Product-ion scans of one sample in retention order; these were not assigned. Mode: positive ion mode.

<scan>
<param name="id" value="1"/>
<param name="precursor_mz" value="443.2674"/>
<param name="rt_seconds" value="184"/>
<mz>89.059 133.085 177.112 101.059 221.136 87.043 145.085 183.112 283.174 339.206 441.246 189.114 371.219 443.267 280.165 155.098 214.137 415.252 441.195 427.245 102.063 175.099 131.069 251.148 195.120 267.160 307.183 410.236</mz>
<intensity>100 93 47 15 13 12 11 10 9 9 8 8 8 8 6 6 6 6 6 5 5 5 4 4 4 4 4 4</intensity>
</scan>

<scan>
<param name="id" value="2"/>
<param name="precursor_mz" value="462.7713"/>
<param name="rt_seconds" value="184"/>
<mz>89.060 454.259 133.085 177.113 437.239 454.767 443.769 280.172 443.270 349.188 172.093 144.075 188.101 269.149 263.075 451.249 263.149 335.203 173.079 270.151 455.246 311.189 203.108 191.070 405.207 225.127 452.269 333.715</mz>
<intensity>100 78 71 28 25 23 23 21 20 18 16 15 14 14 13 13 13 12 12 11 11 11 11 10 10 10 10 9</intensity>
</scan>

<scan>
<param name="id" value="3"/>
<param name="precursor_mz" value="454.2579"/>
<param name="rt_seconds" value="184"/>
<mz>89.059 133.085 177.111 454.260 145.087 101.058 221.137 443.268 449.235 166.087 393.207 258.160 131.074 195.125 349.178 183.112 405.208 239.143 192.122 451.231 187.102 245.154 188.105 189.117 323.125 452.182 261.132 327.195</mz>
<intensity>100 65 26 23 16 12 12 11 11 11 9 9 9 8 8 8 8 8 7 7 7 7 7 7 7 7 6 6</intensity>
</scan>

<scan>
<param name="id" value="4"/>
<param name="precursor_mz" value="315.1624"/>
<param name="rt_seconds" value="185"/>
<mz>107.049 133.064 191.106 297.148 134.070 108.052 177.090 105.067 298.147 135.068 147.078 149.070 297.207 115.052</mz>
<intensity>100 84 13 12 11 10 8 5 4 4 4 4 3 3</intensity>
</scan>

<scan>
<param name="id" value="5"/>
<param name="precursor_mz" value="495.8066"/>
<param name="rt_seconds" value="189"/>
<mz>151.039 133.085 185.080 313.093 89.059 169.050 177.109 125.059 493.265 152.042 295.087 87.044 487.292 153.053 170.055 90.061 251.168 393.214 247.137 181.047 249.145 487.785 481.262 275.094 153.009 154.057 267.118 145.092</mz>
<intensity>100 27 22 20 19 16 15 11 8 7 6 6 6 6 5 4 4 4 4 4 4 4 3 3 3 3 3 3</intensity>
</scan>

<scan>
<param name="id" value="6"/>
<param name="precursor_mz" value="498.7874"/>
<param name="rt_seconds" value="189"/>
<mz>151.039 133.085 185.081 89.058 313.094 295.080 153.052 169.049 152.042 437.239 177.111 125.060 186.085 154.062 188.103 253.076 481.248 487.793 493.260 87.044 225.123 393.197 170.052 497.268 194.099 497.182 139.085</mz>
<intensity>100 31 30 24 21 17 14 14 12 8 7 7 7 6 6 5 4 4 4 4 4 3 3 3 3 3 3</intensity>
</scan>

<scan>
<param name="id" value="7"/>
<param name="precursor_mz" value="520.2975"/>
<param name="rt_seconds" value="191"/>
<mz>133.085 89.058 177.116 166.089 87.043 520.292 261.132 145.084 509.799 214.128 247.149 509.313 184.133 325.207 449.235 481.246 517.257 518.332 137.059 195.117 393.209 355.223 101.059 306.164 514.311 291.165 349.181 459.280</mz>
<intensity>100 95 45 24 23 17 16 15 14 14 13 13 13 13 12 12 12 12 12 12 12 12 11 11 11 11 11 11</intensity>
</scan>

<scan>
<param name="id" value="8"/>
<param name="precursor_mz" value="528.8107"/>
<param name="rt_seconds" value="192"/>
<mz>520.291 89.060 133.085 221.136 87.043 349.188 509.294 520.798 177.110 517.816 181.046 251.168 214.129 481.259 509.806 526.840 189.114 275.150 101.061 333.128 438.249 518.333 131.072 305.148 525.327 449.247 521.307 90.063</mz>
<intensity>100 94 82 50 45 45 41 35 35 31 23 21 21 20 20 20 20 19 18 18 17 17 17 17 16 16 15 15</intensity>
</scan>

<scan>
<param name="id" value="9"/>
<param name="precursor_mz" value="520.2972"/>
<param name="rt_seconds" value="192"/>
<mz>89.058 133.085 177.109 437.228 221.135 280.171 520.297 480.312 101.058 517.265 261.133 481.267 393.214 509.812 87.043 299.144 265.166 459.290 233.114 347.109 203.108 328.160 90.060 297.104 295.153 317.152 284.183 119.087</mz>
<intensity>100 66 38 38 31 25 24 24 19 18 16 15 14 14 14 12 12 11 11 11 11 11 10 10 10 10 10 9</intensity>
</scan>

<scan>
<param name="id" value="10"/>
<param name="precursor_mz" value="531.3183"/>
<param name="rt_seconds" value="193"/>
<mz>133.085 89.059 177.111 236.141 327.201 134.089 528.298 528.781 192.113 529.199 529.283 520.302 415.259 183.107 176.085 372.218 161.090 529.236 309.171 283.171 252.106 87.039 275.135 319.170 178.114 289.157 504.310 120.074</mz>
<intensity>100 93 40 25 21 19 17 17 16 13 12 12 12 11 11 11 10 10 10 10 10 9 9 9 9 9 9 8</intensity>
</scan>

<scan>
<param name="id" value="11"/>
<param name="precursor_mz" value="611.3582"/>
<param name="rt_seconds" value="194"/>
<mz>611.360 89.059 609.289 351.205 600.341 133.087 137.063 243.159 327.197 609.234 251.132 608.427 347.186 385.113 222.157 333.183 595.344 608.293 178.049 297.107 370.222 235.104 575.316 259.126 608.346 271.050 268.104 343.146</mz>
<intensity>100 20 16 8 7 7 7 6 6 6 5 5 5 5 5 5 5 5 5 4 4 4 4 4 4 4 4 4</intensity>
</scan>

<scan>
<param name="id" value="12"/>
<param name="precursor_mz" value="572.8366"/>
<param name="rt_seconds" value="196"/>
<mz>564.327 564.823 133.085 89.060 570.355 101.059 562.344 525.288 481.258 565.333 190.120 90.064 177.109 188.107 269.148 393.202 405.209 153.058 400.228 511.288 247.132 571.216 349.187 465.109 131.070 208.077 323.252 456.211</mz>
<intensity>100 83 49 44 32 31 30 24 23 21 20 20 19 17 16 16 15 15 15 15 15 15 14 14 14 14 13 13</intensity>
</scan>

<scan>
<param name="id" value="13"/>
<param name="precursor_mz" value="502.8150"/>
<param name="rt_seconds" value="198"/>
<mz>89.060 133.088 177.113 501.252 221.140 166.093 243.152 175.094 353.219 199.123 210.121 135.045 290.118 494.300 249.134 232.129 265.166 233.111 295.690 295.109 500.254 87.043 335.133 494.794 501.162 181.163 328.121 397.248</mz>
<intensity>100 99 58 35 35 26 25 23 22 19 17 16 16 15 15 14 13 13 13 12 12 11 11 11 11 11 11 11</intensity>
</scan>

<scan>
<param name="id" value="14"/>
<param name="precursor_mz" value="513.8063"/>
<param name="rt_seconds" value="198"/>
<mz>89.059 133.087 177.112 513.802 188.103 505.293 232.134 511.321 186.078 166.089 289.133 221.129 298.161 245.130 495.262 502.810 506.298 265.168 283.178 364.183 276.162 306.139 307.156 505.807 183.098 205.139 215.129 235.029</mz>
<intensity>100 75 52 37 29 27 24 23 22 21 20 19 19 18 18 18 17 16 16 15 15 15 15 14 14 14 14 13</intensity>
</scan>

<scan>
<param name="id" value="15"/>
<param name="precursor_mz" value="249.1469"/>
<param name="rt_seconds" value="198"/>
<mz>249.145 242.144 118.069 204.177 247.130 172.093 224.080 123.078 214.937 81.071 146.058 167.109 162.025 183.081 187.150 211.057 217.126 120.079 234.041 119.045 205.100 225.122 177.063 161.100 90.057 167.968</mz>
<intensity>100 5 4 3 3 3 3 3 3 3 3 3 3 3 3 3 3 3 3 2 2 2 2 2 2 2</intensity>
</scan>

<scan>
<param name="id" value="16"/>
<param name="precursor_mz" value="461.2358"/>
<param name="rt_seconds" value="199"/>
<mz>461.236 133.085 459.206 458.253 155.110 249.110 245.142 178.065 177.112 163.039 211.070 281.061 443.175 459.551 181.050 459.257 99.079 141.095 182.023 193.081 245.101 349.178 423.283 442.197 148.076 285.136 111.081 263.128</mz>
<intensity>100 12 9 6 5 4 4 3 3 3 3 3 3 3 3 3 3 3 3 3 3 3 3 3 3 3 3 3</intensity>
</scan>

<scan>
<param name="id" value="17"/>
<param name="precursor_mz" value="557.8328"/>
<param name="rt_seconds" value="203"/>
<mz>133.085 177.111 89.059 221.141 549.323 549.815 555.264 401.163 166.092 210.116 155.108 146.094 555.305 265.169 529.281 219.121 555.355 181.051 194.076 355.161 505.341 225.110 239.145 556.232 157.131 215.088 355.664 538.340</mz>
<intensity>100 89 78 49 46 31 31 29 28 27 25 25 25 25 22 18 18 17 17 17 17 16 16 16 16 16 16 16</intensity>
</scan>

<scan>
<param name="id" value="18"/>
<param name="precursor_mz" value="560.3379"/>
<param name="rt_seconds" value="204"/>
<mz>133.086 155.100 89.059 177.112 199.126 558.326 87.043 557.289 221.137 146.095 265.162 189.099 187.139 298.169 135.860 285.128 243.155 349.187 508.281 215.056 549.329 167.022 331.139 357.137 549.829 283.176 557.801 151.034</mz>
<intensity>100 56 48 47 41 26 22 21 19 15 15 14 13 13 12 12 12 11 11 10 10 10 10 10 10 9 9 9</intensity>
</scan>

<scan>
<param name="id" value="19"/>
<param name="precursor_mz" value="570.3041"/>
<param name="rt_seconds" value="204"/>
<mz>184.073 570.307 133.087 177.112 89.059 125.000 567.304 188.100 185.081 243.147 232.129 221.134 568.315 153.092 166.093 567.251 87.045 309.188 102.069 175.099 239.144 134.091 144.072 254.139 441.729 185.114 209.119 255.162</mz>
<intensity>100 50 41 29 19 14 13 12 11 10 10 9 9 8 8 8 7 7 7 7 7 6 6 5 5 5 5 5</intensity>
</scan>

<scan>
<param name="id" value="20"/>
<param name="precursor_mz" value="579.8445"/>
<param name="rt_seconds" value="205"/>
<mz>579.846 133.084 571.340 177.115 577.285 89.059 577.319 191.069 568.843 517.261 339.124 209.082 254.146 177.046 210.114 340.133 134.090 192.075 232.130 276.156 571.831 298.169 391.184 578.321 166.091 249.093 545.347 199.128</mz>
<intensity>100 69 53 52 52 41 40 32 29 29 28 26 26 24 24 20 20 20 19 19 19 18 18 18 17 17 17 16</intensity>
</scan>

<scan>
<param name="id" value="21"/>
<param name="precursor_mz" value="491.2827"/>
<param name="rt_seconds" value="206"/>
<mz>491.284 473.233 489.273 474.243 133.084 265.141 181.090 167.068 483.732 228.077 247.199 299.092 420.236 161.075 227.122 305.176 472.235 92.053 229.085 474.768 89.058 123.083 473.412 90.065 186.059 213.034 304.041 434.080</mz>
<intensity>100 25 21 6 5 4 3 3 3 3 3 3 3 2 2 2 2 2 2 2 2 2 2 2 2 2 2 2</intensity>
</scan>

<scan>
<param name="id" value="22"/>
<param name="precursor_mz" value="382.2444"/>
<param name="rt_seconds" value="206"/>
<mz>215.129 347.210 365.217 216.131 259.154 95.050 348.209 89.058 123.042 197.116 125.097 207.050 196.129 235.176 199.136</mz>
<intensity>100 38 11 10 7 7 5 4 4 4 4 4 4 3 3</intensity>
</scan>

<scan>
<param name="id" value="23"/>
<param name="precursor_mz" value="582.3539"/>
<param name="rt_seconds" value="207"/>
<mz>133.085 177.113 89.059 199.125 579.309 178.117 221.137 579.840 155.099 571.326 184.073 580.299 168.110 188.103 210.116 117.093 134.089 166.089 209.080 265.164 579.354 287.177 80.055 315.142 287.143 181.083 379.209 267.162</mz>
<intensity>100 70 59 33 22 19 18 17 17 17 15 14 11 11 11 11 10 10 10 10 10 9 9 8 8 8 8 8</intensity>
</scan>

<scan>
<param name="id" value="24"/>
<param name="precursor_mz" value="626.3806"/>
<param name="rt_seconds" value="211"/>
<mz>623.031 624.028 89.060 177.113 243.152 133.085 541.012 245.939 221.139 413.969 393.969 559.017 415.969 331.956 246.918 315.079 199.127 287.943 216.133 623.377 478.987 540.002 622.027 167.072 232.922 289.945 124.081 183.956</mz>
<intensity>100 21 17 10 10 9 9 8 6 6 6 5 5 5 5 5 5 5 4 4 4 4 4 4 4 4 4 3</intensity>
</scan>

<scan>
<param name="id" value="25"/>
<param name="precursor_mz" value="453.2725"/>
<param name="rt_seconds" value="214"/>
<mz>215.128 435.257 451.264 453.279 133.087 303.179 436.264 177.115 259.157 216.132 89.059 221.137 199.125 166.092 102.068 347.204 175.098</mz>
<intensity>100 40 20 15 12 11 11 10 9 8 8 7 6 6 5 4 3</intensity>
</scan>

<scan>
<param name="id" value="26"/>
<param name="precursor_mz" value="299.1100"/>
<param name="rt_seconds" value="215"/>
<mz>299.112 247.080 271.084 297.164 127.119 158.062 283.157 210.099 262.189 157.082 265.746 212.167 121.065 124.971 154.122 172.075 172.134 181.051 185.068 242.079 261.150 265.106 280.103 209.049 227.076 264.165 146.098 221.084</mz>
<intensity>100 7 7 7 6 5 5 5 5 5 5 5 4 4 4 4 4 4 4 4 4 4 4 4 4 3 3 3</intensity>
</scan>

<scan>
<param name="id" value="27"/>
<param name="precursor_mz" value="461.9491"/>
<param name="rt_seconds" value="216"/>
<mz>133.085 89.060 177.114 124.079 155.098 102.067 146.094 80.054 460.232 221.139 199.130 459.258 134.090 245.141 231.122 111.073 217.142 185.121 349.232 443.254 392.189 101.060 131.090 145.068 168.102 167.077 267.063 425.224</mz>
<intensity>100 65 35 27 22 18 17 17 11 9 9 8 7 7 6 6 5 5 5 5 5 5 5 4 4 4 4 4</intensity>
</scan>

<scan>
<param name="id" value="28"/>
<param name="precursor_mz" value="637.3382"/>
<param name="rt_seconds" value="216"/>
<mz>637.341 635.358 635.323 634.331 634.374 349.196 617.362 635.198 123.081 477.250 547.161 149.101 328.708 437.151 248.033 184.072 362.212 590.325 599.344 360.168 557.370 193.120 207.065 215.138 425.184 149.131 155.101 183.106</mz>
<intensity>100 5 4 4 3 3 2 2 2 2 2 2 2 2 2 2 2 2 2 2 2 2 2 2 2 2 2 2</intensity>
</scan>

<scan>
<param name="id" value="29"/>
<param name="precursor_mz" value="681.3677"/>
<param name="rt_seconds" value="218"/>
<mz>681.367 493.262 679.327 678.327 351.223 216.130 679.371 410.225 667.633 167.067 215.125 299.122 647.276 261.078 179.081 372.098 252.178 351.173 661.376 664.353 197.011 308.139 507.196 222.168 446.978 235.133 259.129 265.156</mz>
<intensity>100 2 2 2 2 2 2 2 2 2 1 1 1 1 1 1 1 1 1 1 1 1 1 1 1 1 1 1</intensity>
</scan>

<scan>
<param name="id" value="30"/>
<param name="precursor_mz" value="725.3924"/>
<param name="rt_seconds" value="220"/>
<mz>725.393 133.087 722.438 723.347 537.284 438.204 367.219 216.131 363.222 705.356 191.112 713.903 705.406 723.392 306.178 723.232 420.197 373.181 716.878 418.672 400.242 595.178 134.082 249.154 301.101 397.188 493.810 722.881</mz>
<intensity>100 3 2 2 2 1 1 1 1 1 1 1 1 1 1 1 1 1 1 1 1 1 1 1 1 1 1 1</intensity>
</scan>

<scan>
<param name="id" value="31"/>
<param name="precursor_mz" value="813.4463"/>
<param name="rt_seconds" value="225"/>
<mz>813.445 809.489 810.495 216.129 792.464 215.126 303.143 793.475 304.183 811.516 413.220 811.452 421.224 332.234 457.177 810.425 184.070 429.170 177.114 331.110 467.262 285.156 625.333 251.078 611.800 239.160 257.065 443.172</mz>
<intensity>100 3 3 3 2 2 1 1 1 1 1 1 1 1 1 1 1 1 1 1 1 1 1 1 1 1 1 1</intensity>
</scan>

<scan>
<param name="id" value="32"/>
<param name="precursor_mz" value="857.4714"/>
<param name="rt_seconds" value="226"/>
<mz>857.473 853.522 215.129 853.437 304.190 854.539 855.485 317.190 669.355 549.714 836.491 855.301 435.239 740.754 730.870 216.134 589.180 469.270 536.142 440.085 642.722 854.436 230.147 447.189 523.241 167.073 255.110 291.160</mz>
<intensity>100 10 4 2 2 2 2 2 2 2 2 2 2 2 1 1 1 1 1 1 1 1 1 1 1 1 1 1</intensity>
</scan>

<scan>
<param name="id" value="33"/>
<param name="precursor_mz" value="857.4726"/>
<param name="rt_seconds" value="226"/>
<mz>857.472 853.515 854.528 215.129 855.468 855.541 836.485 853.431 133.085 233.075 193.086 565.195 669.366 428.267 561.223 313.185 393.224 216.133 465.251 320.168 184.068 307.125 431.208 644.245 391.246 449.245 545.200 472.190</mz>
<intensity>100 7 4 2 2 1 1 1 1 1 1 1 1 1 1 1 1 1 1 1 1 1 1 1 1 1 1 1</intensity>
</scan>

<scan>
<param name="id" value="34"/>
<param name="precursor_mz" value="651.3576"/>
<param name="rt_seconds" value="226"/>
<mz>651.355 184.076 649.349 648.414 216.131 336.227 185.074 649.296 124.998 504.215 631.383 247.146 215.129 271.157 463.233 322.143 589.092 478.149 649.243 261.205 263.066 265.068 341.197 84.081 137.098 424.192 635.360 239.086</mz>
<intensity>100 5 4 3 2 1 1 1 1 1 1 1 1 1 1 1 1 1 1 1 1 1 1 1 1 1 1 1</intensity>
</scan>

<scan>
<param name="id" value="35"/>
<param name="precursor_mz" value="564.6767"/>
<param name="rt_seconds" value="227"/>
<mz>89.060 177.112 133.085 155.102 562.289 201.113 265.171 221.137 146.094 167.071 219.104 355.120 104.109 95.048 254.141 251.170 335.188 175.093 562.815 249.161 87.041 178.115 232.124 249.120 545.300 189.046 200.134 391.203</mz>
<intensity>100 89 73 56 47 36 30 26 24 24 23 23 21 19 19 18 17 16 16 16 16 16 15 15 15 15 14 14</intensity>
</scan>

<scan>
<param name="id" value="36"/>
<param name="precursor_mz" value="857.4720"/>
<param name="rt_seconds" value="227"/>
<mz>857.471 853.519 854.517 89.060 167.070 215.123 855.453 854.445 669.362 837.487 216.128 413.216 747.203 177.114 855.529 855.894 455.224 414.231 133.084 335.198 469.262 513.225 517.100 190.112 249.079 379.117 205.092 229.149</mz>
<intensity>100 6 3 2 2 2 2 1 1 1 1 1 1 1 1 1 1 1 1 1 1 1 1 1 1 1 1 1</intensity>
</scan>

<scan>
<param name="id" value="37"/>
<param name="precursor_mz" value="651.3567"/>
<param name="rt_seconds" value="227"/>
<mz>651.356 649.348 648.329 184.072 647.412 199.114 215.123 463.260 245.165 405.202 350.099 648.379 257.126 89.061 307.145 403.245 523.299 535.292 579.347 649.833 221.132 510.268 613.382 87.043 270.178 273.079 305.114 529.747</mz>
<intensity>100 11 4 3 3 2 2 2 2 2 2 2 2 2 2 2 2 2 2 2 2 2 2 2 2 2 2 2</intensity>
</scan>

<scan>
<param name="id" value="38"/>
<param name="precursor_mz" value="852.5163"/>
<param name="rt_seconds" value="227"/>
<mz>852.515 215.129 133.085 177.111 835.494 89.062 347.204 348.207 836.505 145.089 259.154 849.398 177.057 181.048 670.389 327.203 285.166 581.379 189.108 437.290 99.043 271.155 447.245 391.212 403.164 471.372 849.471 848.436</mz>
<intensity>100 86 42 16 15 14 14 12 12 11 10 10 10 10 10 8 8 8 7 7 7 7 7 7 7 7 7 6</intensity>
</scan>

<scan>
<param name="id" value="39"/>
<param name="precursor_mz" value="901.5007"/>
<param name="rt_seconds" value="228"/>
<mz>901.499 897.545 215.127 216.128 898.559 899.552 133.080 881.529 899.471 347.203 897.410 464.257 898.458 713.411 536.293 146.089 209.079 177.117 413.211 499.199 494.512 671.787 680.551 403.193 303.185 409.249 709.768 225.080</mz>
<intensity>100 8 4 3 3 3 2 1 1 1 1 1 1 1 1 1 1 1 1 1 1 1 1 1 1 1 1 1</intensity>
</scan>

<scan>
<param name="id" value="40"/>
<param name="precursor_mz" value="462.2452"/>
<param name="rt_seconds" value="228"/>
<mz>462.244 459.254 442.251 460.261 459.733 442.749 215.131 89.059 133.088 209.085 199.132 121.075 177.112 354.195 207.110 323.175 303.185 443.245 259.152 290.180 125.097 235.088 351.122 273.182 375.196 113.059 264.108 445.249</mz>
<intensity>100 64 30 30 27 21 18 16 13 10 10 8 8 7 6 6 6 6 5 5 5 5 5 5 5 5 5 5</intensity>
</scan>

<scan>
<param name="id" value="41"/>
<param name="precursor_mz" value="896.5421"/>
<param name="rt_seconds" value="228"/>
<mz>896.544 215.126 133.085 893.435 879.520 893.317 259.161 89.061 177.110 303.178 880.552 541.258 431.204 215.155 276.165 418.162 713.406 347.206 894.427 303.074 772.296 893.259 254.142 450.144 613.379 207.115 411.133 840.981</mz>
<intensity>100 90 34 22 16 16 14 14 14 12 9 9 8 7 7 7 7 7 7 7 7 7 6 6 6 6 6 6</intensity>
</scan>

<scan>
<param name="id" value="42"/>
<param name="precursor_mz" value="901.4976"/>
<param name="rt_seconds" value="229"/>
<mz>901.499 897.538 898.562 215.128 133.082 216.126 89.060 899.484 303.179 134.083 241.111 435.225 387.102 481.246 459.217 259.162 167.058 899.546 880.521 881.531 899.388 369.153 648.264 885.495 395.243 589.264 145.078 266.172</mz>
<intensity>100 7 4 3 2 2 2 1 1 1 1 1 1 1 1 1 1 1 1 1 1 1 1 1 1 1 1 1</intensity>
</scan>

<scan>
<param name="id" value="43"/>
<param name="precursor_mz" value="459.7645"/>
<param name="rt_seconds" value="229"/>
<mz>215.129 89.059 133.085 125.095 442.244 171.104 199.127 457.250 177.110 376.215 259.150 277.100 219.056 439.226 107.082 251.106 189.108 366.204 457.202 363.197 425.239 354.206 253.136 264.136 458.216 87.081 149.099 347.198</mz>
<intensity>100 58 50 30 25 22 20 19 17 17 17 15 14 14 14 14 13 13 13 12 12 11 11 11 11 11 11 11</intensity>
</scan>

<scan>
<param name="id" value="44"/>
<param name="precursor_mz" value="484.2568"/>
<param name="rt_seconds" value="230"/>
<mz>484.258 464.260 481.251 481.752 215.128 89.058 464.768 189.114 442.249 482.259 449.279 216.126 133.084 465.270 354.194 230.148 396.704 349.179 251.083 321.160 398.217 446.262 420.245 101.061 81.069 388.218 467.283 273.104</mz>
<intensity>100 34 26 25 22 11 9 9 7 6 5 5 4 4 4 3 3 3 3 3 3 3 3 3 3 3 2 2</intensity>
</scan>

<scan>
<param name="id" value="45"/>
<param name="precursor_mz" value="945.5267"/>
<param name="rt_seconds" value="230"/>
<mz>945.526 215.129 941.576 942.572 216.130 943.531 259.157 609.203 941.482 349.206 89.060 134.091 241.141 347.200 304.188 598.419 626.331 359.209 133.081 354.056 413.233 415.119 941.778 942.427 942.509 207.066 753.954 417.162</mz>
<intensity>100 5 5 4 3 2 2 2 2 2 2 2 2 2 2 1 1 1 1 1 1 1 1 1 1 1 1 1</intensity>
</scan>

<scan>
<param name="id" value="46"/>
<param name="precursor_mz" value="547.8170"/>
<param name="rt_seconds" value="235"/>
<mz>215.128 530.304 530.801 133.085 189.111 545.272 486.276 527.820 531.304 89.061 454.757 519.306 539.301 528.324 184.074 539.810 508.796 177.110 199.141 464.249 531.794 465.263 454.248 216.134 125.097 519.795 387.208 442.245</mz>
<intensity>100 71 50 28 22 19 18 18 17 17 17 16 16 15 12 12 11 11 11 10 9 9 9 8 7 7 7 7</intensity>
</scan>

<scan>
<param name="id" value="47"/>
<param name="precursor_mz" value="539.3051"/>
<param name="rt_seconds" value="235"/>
<mz>537.341 215.130 530.300 199.133 177.111 133.085 530.794 536.328 536.765 125.095 420.243 259.151 519.280 243.157 519.335 489.142 361.213 391.241 345.185 535.340 464.767 536.280 149.096 121.073 288.702 91.058 187.138 175.089</mz>
<intensity>100 91 72 56 41 39 33 25 22 22 19 17 17 16 15 15 14 14 13 13 13 13 13 12 12 12 12 11</intensity>
</scan>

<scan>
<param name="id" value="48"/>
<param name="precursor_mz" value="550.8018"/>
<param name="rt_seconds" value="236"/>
<mz>215.127 550.796 548.312 547.313 89.059 530.799 530.299 303.179 121.075 133.085 547.787 547.280 177.111 259.163 531.305 454.258 541.823 243.152 541.319 479.291 90.062 209.126 435.258 193.118 548.806 265.164 125.095 532.281</mz>
<intensity>100 94 31 26 24 20 18 17 17 17 15 15 13 13 13 10 10 9 9 9 9 9 8 8 8 8 7 7</intensity>
</scan>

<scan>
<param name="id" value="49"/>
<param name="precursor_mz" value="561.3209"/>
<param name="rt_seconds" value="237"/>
<mz>215.127 552.308 89.058 558.283 559.283 125.093 214.133 553.322 197.149 558.780 259.152 559.329 552.818 405.216 523.279 111.076 177.114 420.243 233.146 508.285 303.155 133.083 537.307 541.827 217.099 227.121 464.260 143.107</mz>
<intensity>100 19 18 17 14 14 13 13 12 12 12 11 11 9 9 9 9 8 8 8 8 7 7 7 7 7 7 7</intensity>
</scan>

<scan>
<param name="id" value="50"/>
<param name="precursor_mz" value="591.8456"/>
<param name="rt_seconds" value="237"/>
<mz>215.129 574.331 583.329 574.828 589.357 571.846 216.129 589.317 589.286 575.330 583.839 581.362 590.310 486.276 572.346 563.327 288.682 189.112 177.101 245.137 259.153 530.297 108.089 359.210 279.157 305.156 89.055 190.119</mz>
<intensity>100 90 40 36 25 24 21 20 20 19 17 15 14 14 13 12 11 11 10 10 10 10 9 9 9 9 9 9</intensity>
</scan>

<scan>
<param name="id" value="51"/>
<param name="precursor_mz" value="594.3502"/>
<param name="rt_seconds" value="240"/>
<mz>215.127 591.332 592.344 133.085 585.353 585.849 303.190 177.112 89.059 259.153 199.134 569.314 249.130 216.131 171.098 267.172 391.237 187.115 310.164 591.823 181.051 523.315 435.259 574.326 573.300 358.215 101.057 584.353</mz>
<intensity>100 92 53 43 33 27 25 21 17 16 16 15 14 14 13 13 13 12 12 12 12 12 12 11 11 11 11 10</intensity>
</scan>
